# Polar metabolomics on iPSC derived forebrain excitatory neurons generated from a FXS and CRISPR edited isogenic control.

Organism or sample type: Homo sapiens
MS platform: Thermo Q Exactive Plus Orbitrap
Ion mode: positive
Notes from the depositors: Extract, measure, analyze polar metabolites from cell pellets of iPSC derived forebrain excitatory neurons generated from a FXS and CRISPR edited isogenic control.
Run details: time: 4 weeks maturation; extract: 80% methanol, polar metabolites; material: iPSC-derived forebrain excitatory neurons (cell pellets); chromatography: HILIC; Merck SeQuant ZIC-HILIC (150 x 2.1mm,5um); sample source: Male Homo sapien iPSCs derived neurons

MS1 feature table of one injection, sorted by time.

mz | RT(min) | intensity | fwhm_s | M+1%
154.097 | 13.58 | 2.9e4 | 45 | -
283.165 | 13.58 | 2.8e4 | 42 | -
373.911 | 13.58 | 2.5e4 | 17 | -
213.216 | 13.58 | 1.8e4 | 20 | -
285.200 | 13.60 | 2.5e4 | 7 | -
380.858 | 13.60 | 2.1e4 | 20 | -
119.093 | 13.60 | 1.7e4 | 23 | -
100.112 | 13.63 | 4.5e5 | 10 | -
96.081 | 13.63 | 2.6e5 | 23 | -
529.986 | 13.63 | 3.8e4 | 78 | -
175.112 | 13.63 | 3.6e4 | 10 | -
186.149 | 13.63 | 2.6e4 | 13 | -
204.008 | 13.63 | 2.5e4 | 36 | -
83.050 | 13.63 | 2.4e4 | 42 | -
131.082 | 13.63 | 2.3e4 | 17 | -
209.165 | 13.63 | 2.1e4 | 23 | -
118.099 | 13.63 | 2.0e4 | 10 | -
89.073 | 13.63 | 1.9e4 | 19 | -
145.986 | 13.65 | 9.1e4 | 110 | -
297.916 | 13.65 | 7.3e4 | 97 | -
319.898 | 13.65 | 4.4e4 | 87 | -
238.180 | 13.65 | 2.8e4 | 107 | -
116.002 | 13.65 | 2.7e4 | 49 | -
160.116 | 13.65 | 2.5e4 | 20 | -
153.066 | 13.65 | 2.4e4 | 20 | -
203.184 | 13.68 | 2.8e4 | 32 | -
187.108 | 13.68 | 2.4e4 | 44 | -
118.069 | 13.68 | 2.3e4 | 55 | -
203.107 | 13.68 | 2.0e4 | 9 | -
297.242 | 13.68 | 1.9e4 | 15 | -
122.060 | 13.68 | 1.9e4 | 15 | -
126.128 | 13.68 | 1.8e4 | 12 | -
458.848 | 13.70 | 2.8e4 | 20 | -
242.999 | 13.70 | 2.2e4 | 35 | -
147.055 | 13.70 | 1.9e4 | 7 | -
365.105 | 13.70 | 1.8e4 | 13 | -
110.072 | 13.72 | 2.4e5 | 62 | -
234.149 | 13.72 | 1.9e4 | 10 | -
120.091 | 13.77 | 4.1e4 | 7 | -
98.985 | 13.77 | 2.5e4 | 17 | -
238.144 | 13.77 | 1.7e4 | 26 | -
259.957 | 13.80 | 3.0e4 | 67 | -
166.098 | 13.80 | 2.7e4 | 89 | -
221.186 | 13.80 | 2.5e4 | 13 | -
340.884 | 13.80 | 2.2e4 | 29 | -
113.060 | 13.80 | 2.2e4 | 12 | -
140.070 | 13.82 | 2.9e4 | 57 | -
285.181 | 13.82 | 2.5e4 | 25 | -
118.099 | 13.82 | 2.0e4 | 13 | -
142.052 | 13.82 | 1.8e4 | 7 | -
86.097 | 13.85 | 3.5e5 | 30 | -
275.175 | 13.85 | 2.6e4 | 20 | -
158.137 | 13.85 | 2.1e4 | 32 | -
326.280 | 13.85 | 2.0e4 | 17 | -
156.150 | 13.87 | 2.8e4 | 58 | -
226.904 | 13.87 | 2.6e4 | 29 | -
200.201 | 13.87 | 2.3e4 | 30 | -
148.087 | 13.87 | 2.1e4 | 32 | -
171.117 | 13.87 | 2.0e4 | 23 | -
126.103 | 13.87 | 2.0e4 | 39 | -
105.954 | 13.89 | 3.6e4 | 32 | -
261.121 | 13.89 | 3.3e4 | 41 | -
184.133 | 13.89 | 2.0e4 | 46 | -
100.112 | 13.92 | 4.3e5 | 19 | -
96.081 | 13.92 | 2.3e5 | 35 | -
232.169 | 13.92 | 3.1e4 | 38 | -
293.945 | 13.92 | 2.1e4 | 9 | -
124.938 | 13.94 | 2.4e4 | 44 | -
196.133 | 13.94 | 2.2e4 | 28 | -
171.959 | 13.97 | 2.7e4 | 46 | -
128.144 | 13.99 | 3.0e4 | 100 | -
183.169 | 13.99 | 2.6e4 | 26 | -
100.112 | 14.01 | 4.3e5 | 10 | -
159.100 | 14.01 | 2.7e4 | 48 | -
168.077 | 14.01 | 2.5e4 | 16 | -
204.008 | 14.01 | 2.3e4 | 30 | -
134.071 | 14.04 | 2.7e4 | 137 | -
354.867 | 14.04 | 2.6e4 | 30 | -
186.149 | 14.04 | 2.0e4 | 19 | -
219.983 | 14.04 | 1.9e4 | 25 | -
365.105 | 14.06 | 2.3e4 | 17 | -
106.052 | 14.06 | 1.8e4 | 6 | -
376.848 | 14.09 | 3.2e4 | 91 | -
140.997 | 14.09 | 2.7e4 | 71 | -
260.880 | 14.09 | 2.7e4 | 19 | -
242.175 | 14.09 | 2.7e4 | 94 | -
380.858 | 14.09 | 2.3e4 | 12 | -
137.082 | 14.09 | 2.3e4 | 10 | -
137.107 | 14.09 | 2.3e4 | 23 | -
147.076 | 14.09 | 2.2e4 | 26 | -
213.216 | 14.09 | 2.0e4 | 16 | -
277.967 | 14.09 | 1.9e4 | 25 | -
229.236 | 14.09 | 1.7e4 | 10 | -
74.061 | 14.11 | 2.1e5 | 15 | -
239.106 | 14.11 | 3.6e4 | 67 | -
209.165 | 14.11 | 1.9e4 | 17 | -
238.144 | 14.14 | 2.4e4 | 13 | -
158.137 | 14.14 | 2.0e4 | 17 | -
325.903 | 14.14 | 1.7e4 | 15 | -
70.066 | 14.16 | 2.4e5 | 60 | -
113.060 | 14.16 | 2.4e4 | 12 | -
160.116 | 14.16 | 2.3e4 | 9 | -
167.107 | 14.16 | 2.3e4 | 42 | -
153.066 | 14.16 | 2.1e4 | 10 | -
155.107 | 14.16 | 2.0e4 | 19 | -
240.171 | 14.16 | 2.0e4 | 35 | -
137.059 | 14.16 | 1.9e4 | 15 | -
199.108 | 14.16 | 1.8e4 | 22 | -
95.061 | 14.18 | 4.5e5 | 38 | -
124.041 | 14.18 | 1.0e5 | 36 | -
244.902 | 14.18 | 2.0e4 | 23 | -
118.091 | 14.21 | 6.9e4 | 29 | -
212.105 | 14.21 | 5.0e4 | 84 | -
181.122 | 14.21 | 2.2e4 | 41 | -
126.103 | 14.21 | 2.1e4 | 12 | -
118.091 | 14.23 | 7.4e4 | 45 | -
123.081 | 14.23 | 2.9e4 | 94 | -
242.999 | 14.23 | 2.5e4 | 55 | -
154.098 | 14.23 | 2.2e4 | 29 | -
164.120 | 14.23 | 1.9e4 | 28 | -
236.995 | 14.26 | 3.2e4 | 60 | -
97.085 | 14.26 | 2.5e4 | 22 | -
340.884 | 14.26 | 2.2e4 | 20 | -
106.053 | 14.26 | 2.2e4 | 17 | -
276.975 | 14.28 | 2.9e4 | 84 | -
181.097 | 14.28 | 2.4e4 | 17 | -
180.138 | 14.28 | 2.3e4 | 35 | -
284.889 | 14.30 | 3.7e4 | 134 | -
529.985 | 14.30 | 2.9e4 | 33 | -
458.848 | 14.30 | 2.4e4 | 29 | -
196.133 | 14.30 | 2.2e4 | 33 | -
228.196 | 14.30 | 2.1e4 | 6 | -
137.082 | 14.30 | 2.0e4 | 9 | -
203.107 | 14.30 | 1.9e4 | 13 | -
213.148 | 14.30 | 1.7e4 | 23 | -
251.200 | 14.33 | 2.0e4 | 13 | -
227.200 | 14.35 | 2.9e4 | 12 | -
124.938 | 14.35 | 2.4e4 | 28 | -
120.056 | 14.35 | 2.3e4 | 48 | -
170.154 | 14.35 | 2.2e4 | 13 | -
127.098 | 14.38 | 7.4e4 | 51 | -
120.091 | 14.38 | 4.0e4 | 20 | -
195.138 | 14.38 | 2.5e4 | 19 | -
192.175 | 14.38 | 2.0e4 | 29 | -
97.065 | 14.38 | 2.0e4 | 15 | -
74.095 | 14.40 | 1.1e5 | 28 | -
242.907 | 14.40 | 2.9e4 | 74 | -
153.066 | 14.40 | 2.7e4 | 26 | -
198.087 | 14.40 | 2.4e4 | 38 | -
226.904 | 14.40 | 2.1e4 | 20 | -
235.180 | 14.40 | 2.0e4 | 10 | -
326.280 | 14.40 | 1.9e4 | 41 | -
229.235 | 14.40 | 1.7e4 | 12 | -
139.021 | 14.40 | 1.7e4 | 12 | -
118.082 | 14.43 | 7.9e4 | 33 | -
147.066 | 14.43 | 2.6e4 | 13 | -
164.070 | 14.43 | 1.7e4 | 7 | -
156.150 | 14.45 | 3.0e4 | 26 | -
146.165 | 14.45 | 2.2e4 | 51 | -
115.054 | 14.45 | 2.2e4 | 39 | -
260.880 | 14.45 | 2.0e4 | 16 | -
184.133 | 14.45 | 1.9e4 | 12 | -
157.080 | 14.47 | 2.9e4 | 20 | -
108.056 | 14.47 | 2.4e4 | 41 | -
277.967 | 14.47 | 2.1e4 | 23 | -
116.002 | 14.50 | 2.6e4 | 26 | -
140.070 | 14.50 | 2.5e4 | 22 | -
146.154 | 14.50 | 2.2e4 | 38 | -
212.084 | 14.52 | 5.1e4 | 60 | -
241.180 | 14.52 | 2.9e4 | 97 | -
187.108 | 14.52 | 2.8e4 | 45 | -
223.119 | 14.52 | 2.7e4 | 10 | -
149.082 | 14.52 | 2.7e4 | 22 | -
212.165 | 14.52 | 2.6e4 | 12 | -
169.170 | 14.52 | 2.0e4 | 9 | -
213.215 | 14.52 | 1.7e4 | 6 | -
278.202 | 14.52 | 1.7e4 | 13 | -
96.081 | 14.55 | 2.4e5 | 38 | -
251.160 | 14.55 | 5.4e4 | 183 | -
227.102 | 14.55 | 2.5e4 | 107 | -
275.175 | 14.55 | 2.2e4 | 25 | -
228.196 | 14.55 | 2.0e4 | 10 | -
200.201 | 14.55 | 2.0e4 | 23 | -
138.103 | 14.55 | 1.9e4 | 9 | -
185.128 | 14.55 | 1.7e4 | 10 | -
183.169 | 14.57 | 2.7e4 | 57 | -
234.149 | 14.57 | 2.6e4 | 68 | -
160.116 | 14.57 | 2.2e4 | 17 | -
188.107 | 14.57 | 2.2e4 | 17 | -
174.112 | 14.60 | 2.1e4 | 33 | -
171.157 | 14.60 | 2.0e4 | 26 | -
314.269 | 14.60 | 1.9e4 | 35 | -
195.968 | 14.60 | 1.7e4 | 20 | -
118.090 | 14.62 | 6.5e4 | 19 | -
113.060 | 14.62 | 2.1e4 | 32 | -
147.076 | 14.62 | 1.8e4 | 23 | -
123.081 | 14.67 | 2.4e4 | 16 | -
236.995 | 14.67 | 2.4e4 | 41 | -
84.056 | 14.67 | 1.8e4 | 16 | -
110.072 | 14.69 | 1.9e5 | 12 | -
106.052 | 14.69 | 2.4e4 | 30 | -
140.069 | 14.69 | 2.4e4 | 54 | -
107.049 | 14.69 | 2.3e4 | 41 | -
126.078 | 14.69 | 1.9e4 | 19 | -
154.098 | 14.72 | 2.8e4 | 20 | -
155.107 | 14.72 | 2.1e4 | 39 | -
228.123 | 14.72 | 2.1e4 | 20 | -
297.242 | 14.72 | 1.9e4 | 13 | -
145.108 | 14.72 | 1.9e4 | 16 | -
120.091 | 14.74 | 3.8e4 | 33 | -
223.119 | 14.74 | 2.4e4 | 15 | -
213.216 | 14.74 | 1.9e4 | 15 | -
181.031 | 14.76 | 2.7e4 | 22 | -
170.154 | 14.76 | 1.8e4 | 17 | -
126.128 | 14.76 | 1.8e4 | 7 | -
285.200 | 14.79 | 2.9e4 | 51 | -
186.149 | 14.79 | 2.1e4 | 23 | -
198.124 | 14.79 | 1.9e4 | 23 | -
162.076 | 14.79 | 1.8e4 | 12 | -
220.920 | 14.79 | 1.8e4 | 16 | -
135.077 | 14.81 | 2.5e4 | 45 | -
251.070 | 14.81 | 2.2e4 | 45 | -
290.269 | 14.81 | 2.0e4 | 6 | -
74.103 | 14.84 | 3.2e4 | 23 | -
212.164 | 14.84 | 2.7e4 | 15 | -
259.957 | 14.84 | 2.5e4 | 13 | -
181.097 | 14.84 | 2.4e4 | 9 | -
117.960 | 14.84 | 2.3e4 | 41 | -
184.133 | 14.84 | 1.9e4 | 23 | -
142.052 | 14.86 | 2.9e4 | 49 | -
160.116 | 14.86 | 2.7e4 | 64 | -
196.170 | 14.86 | 2.2e4 | 35 | -
164.115 | 14.86 | 1.9e4 | 19 | -
100.112 | 14.89 | 4.6e5 | 7 | -
183.102 | 14.89 | 2.2e4 | 10 | -
118.069 | 14.91 | 2.8e4 | 17 | -
226.904 | 14.91 | 2.8e4 | 44 | -
173.129 | 14.91 | 2.2e4 | 54 | -
204.007 | 14.91 | 2.1e4 | 29 | -
141.091 | 14.91 | 2.0e4 | 20 | -
182.118 | 14.91 | 1.9e4 | 20 | -
89.079 | 14.93 | 1.6e5 | 28 | -
118.082 | 14.93 | 6.9e4 | 80 | -
212.084 | 14.93 | 5.4e4 | 46 | -
220.169 | 14.93 | 2.2e4 | 29 | -
144.985 | 14.93 | 1.8e4 | 25 | -
95.061 | 14.96 | 4.2e5 | 17 | -
140.071 | 14.96 | 2.9e4 | 46 | -
74.117 | 14.96 | 2.5e4 | 41 | -
129.070 | 14.96 | 1.9e4 | 13 | -
131.082 | 14.98 | 3.0e4 | 142 | -
140.021 | 14.98 | 2.9e4 | 135 | -
105.074 | 15.01 | 2.8e4 | 52 | -
529.986 | 15.01 | 2.5e4 | 90 | -
198.007 | 15.01 | 2.4e4 | 10 | -
188.107 | 15.01 | 2.1e4 | 15 | -
382.865 | 15.03 | 2.5e4 | 15 | -
251.200 | 15.03 | 2.1e4 | 23 | -
209.154 | 15.03 | 1.7e4 | 19 | -
168.069 | 15.06 | 2.4e5 | 15 | -
149.071 | 15.06 | 2.8e4 | 49 | -
187.144 | 15.06 | 2.4e4 | 13 | -
278.202 | 15.06 | 2.3e4 | 15 | -
120.056 | 15.06 | 2.3e4 | 39 | -
107.061 | 15.06 | 2.2e4 | 71 | -
153.066 | 15.06 | 2.0e4 | 25 | -
167.090 | 15.06 | 1.9e4 | 10 | -
108.081 | 15.06 | 1.7e4 | 12 | -
74.095 | 15.08 | 1.1e5 | 16 | -
212.086 | 15.08 | 4.3e4 | 35 | -
118.074 | 15.08 | 2.3e4 | 35 | -
316.961 | 15.08 | 1.8e4 | 12 | -
70.066 | 15.10 | 2.4e5 | 20 | -
232.169 | 15.10 | 3.1e4 | 106 | -
156.150 | 15.10 | 2.9e4 | 39 | -
85.051 | 15.10 | 2.5e4 | 54 | -
116.127 | 15.10 | 2.3e4 | 55 | -
137.107 | 15.10 | 2.2e4 | 23 | -
115.055 | 15.10 | 1.7e4 | 13 | -
96.081 | 15.13 | 2.9e5 | 80 | 8
75.103 | 15.13 | 3.3e4 | 13 | -
185.184 | 15.13 | 2.5e4 | 23 | -
126.128 | 15.13 | 2.3e4 | 26 | -
223.169 | 15.13 | 1.8e4 | 13 | -
164.070 | 15.13 | 1.7e4 | 44 | -
113.060 | 15.15 | 2.4e4 | 10 | -
185.128 | 15.15 | 2.2e4 | 36 | -
275.175 | 15.15 | 1.8e4 | 16 | -
86.097 | 15.18 | 3.3e5 | 29 | -
211.200 | 15.18 | 4.5e4 | 20 | -
146.137 | 15.18 | 1.9e4 | 17 | -
159.076 | 15.18 | 1.9e4 | 33 | -
240.171 | 15.18 | 1.7e4 | 7 | -
70.066 | 15.20 | 2.5e5 | 13 | -
283.165 | 15.20 | 2.6e4 | 70 | -
297.242 | 15.20 | 2.4e4 | 58 | -
169.170 | 15.20 | 2.1e4 | 26 | -
228.150 | 15.20 | 2.0e4 | 19 | -
196.133 | 15.20 | 2.0e4 | 15 | -
122.060 | 15.20 | 2.0e4 | 16 | -
200.128 | 15.20 | 1.8e4 | 7 | -
124.041 | 15.22 | 1.0e5 | 29 | -
116.002 | 15.22 | 3.1e4 | 49 | -
112.112 | 15.22 | 2.8e4 | 38 | -
149.082 | 15.25 | 2.3e4 | 13 | -
251.200 | 15.25 | 2.2e4 | 17 | -
147.076 | 15.25 | 2.2e4 | 19 | -
171.157 | 15.25 | 2.1e4 | 20 | -
226.936 | 15.25 | 1.9e4 | 16 | -
280.984 | 15.25 | 1.8e4 | 10 | -
204.007 | 15.27 | 3.3e4 | 20 | -
74.118 | 15.27 | 2.6e4 | 28 | -
227.200 | 15.27 | 1.9e4 | 22 | -
146.165 | 15.30 | 2.4e4 | 67 | -
198.087 | 15.30 | 2.2e4 | 15 | -
220.170 | 15.30 | 2.1e4 | 32 | -
199.108 | 15.30 | 2.0e4 | 12 | -
142.052 | 15.30 | 1.7e4 | 16 | -
162.113 | 15.32 | 2.6e4 | 12 | -
171.157 | 15.32 | 2.6e4 | 45 | -
187.108 | 15.32 | 2.6e4 | 9 | -
206.190 | 15.32 | 2.0e4 | 35 | -
230.175 | 15.32 | 1.9e4 | 9 | -
158.137 | 15.32 | 1.8e4 | 25 | -
100.112 | 15.35 | 4.5e5 | 20 | -
108.056 | 15.35 | 2.8e4 | 52 | -
130.032 | 15.35 | 2.0e4 | 28 | -
223.119 | 15.37 | 2.5e4 | 12 | -
183.102 | 15.37 | 2.3e4 | 28 | -
126.103 | 15.37 | 2.1e4 | 26 | -
120.091 | 15.39 | 4.6e4 | 30 | -
209.165 | 15.39 | 2.5e4 | 29 | -
187.144 | 15.39 | 1.8e4 | 13 | -
121.101 | 15.42 | 2.4e4 | 13 | -
184.133 | 15.42 | 2.3e4 | 64 | -
242.999 | 15.42 | 2.2e4 | 20 | -
244.902 | 15.42 | 2.1e4 | 16 | -
105.074 | 15.42 | 2.1e4 | 7 | -
198.124 | 15.42 | 2.0e4 | 12 | -
118.069 | 15.42 | 2.0e4 | 7 | -
130.098 | 15.42 | 1.9e4 | 17 | -
194.129 | 15.42 | 1.7e4 | 10 | -
95.061 | 15.44 | 4.2e5 | 38 | -
326.280 | 15.44 | 2.6e4 | 20 | -
200.201 | 15.44 | 2.3e4 | 51 | -
314.269 | 15.44 | 2.2e4 | 29 | -
108.081 | 15.44 | 2.2e4 | 15 | -
267.173 | 15.44 | 2.0e4 | 15 | -
164.115 | 15.44 | 1.7e4 | 17 | -
195.138 | 15.47 | 2.6e4 | 45 | -
181.031 | 15.47 | 2.2e4 | 16 | -
238.144 | 15.47 | 2.1e4 | 68 | -
278.202 | 15.47 | 1.9e4 | 13 | -
97.085 | 15.47 | 1.8e4 | 23 | -
203.956 | 15.49 | 2.7e4 | 20 | -
235.080 | 15.49 | 1.7e4 | 7 | -
225.196 | 15.49 | 1.7e4 | 15 | -
196.133 | 15.52 | 2.8e4 | 25 | -
213.148 | 15.52 | 2.0e4 | 23 | -
235.180 | 15.54 | 2.4e4 | 51 | -
113.060 | 15.54 | 2.1e4 | 23 | -
96.056 | 15.54 | 2.0e4 | 19 | -
159.100 | 15.56 | 2.6e4 | 90 | -
373.322 | 15.56 | 2.5e4 | 80 | -
119.040 | 15.56 | 2.0e4 | 22 | -
167.082 | 15.56 | 1.7e4 | 23 | -
70.066 | 15.59 | 2.3e5 | 16 | -
115.055 | 15.59 | 2.0e4 | 15 | -
190.134 | 15.59 | 1.9e4 | 17 | -
120.056 | 15.61 | 2.7e4 | 39 | -
181.097 | 15.61 | 1.9e4 | 20 | -
285.181 | 15.64 | 2.7e4 | 10 | -
166.098 | 15.64 | 2.4e4 | 45 | -
299.949 | 15.64 | 1.8e4 | 12 | -
100.112 | 15.66 | 4.7e5 | 7 | -
95.061 | 15.66 | 3.8e5 | 6 | -
102.128 | 15.66 | 1.8e5 | 9 | -
118.092 | 15.66 | 2.9e4 | 22 | -
260.880 | 15.66 | 2.3e4 | 23 | -
206.190 | 15.68 | 3.1e4 | 23 | -
234.149 | 15.68 | 2.3e4 | 22 | -
196.170 | 15.68 | 2.0e4 | 15 | -
198.124 | 15.71 | 2.0e4 | 12 | -
164.120 | 15.71 | 2.0e4 | 26 | -
212.085 | 15.73 | 5.5e4 | 41 | -
239.106 | 15.73 | 3.6e4 | 32 | -
197.129 | 15.73 | 3.0e4 | 234 | -
174.113 | 15.73 | 2.4e4 | 13 | -
230.175 | 15.73 | 2.3e4 | 29 | -
133.105 | 15.73 | 2.2e4 | 28 | -
124.938 | 15.73 | 2.1e4 | 19 | -
251.070 | 15.73 | 2.0e4 | 38 | -
283.165 | 15.76 | 2.7e4 | 12 | -
128.954 | 15.78 | 2.8e5 | 171 | -
173.129 | 15.78 | 2.3e4 | 45 | -
142.052 | 15.81 | 2.4e4 | 22 | -
241.216 | 15.81 | 1.9e4 | 9 | -
87.100 | 15.83 | 2.2e4 | 25 | -
100.112 | 15.85 | 4.6e5 | 16 | -
104.071 | 15.85 | 3.5e5 | 28 | -
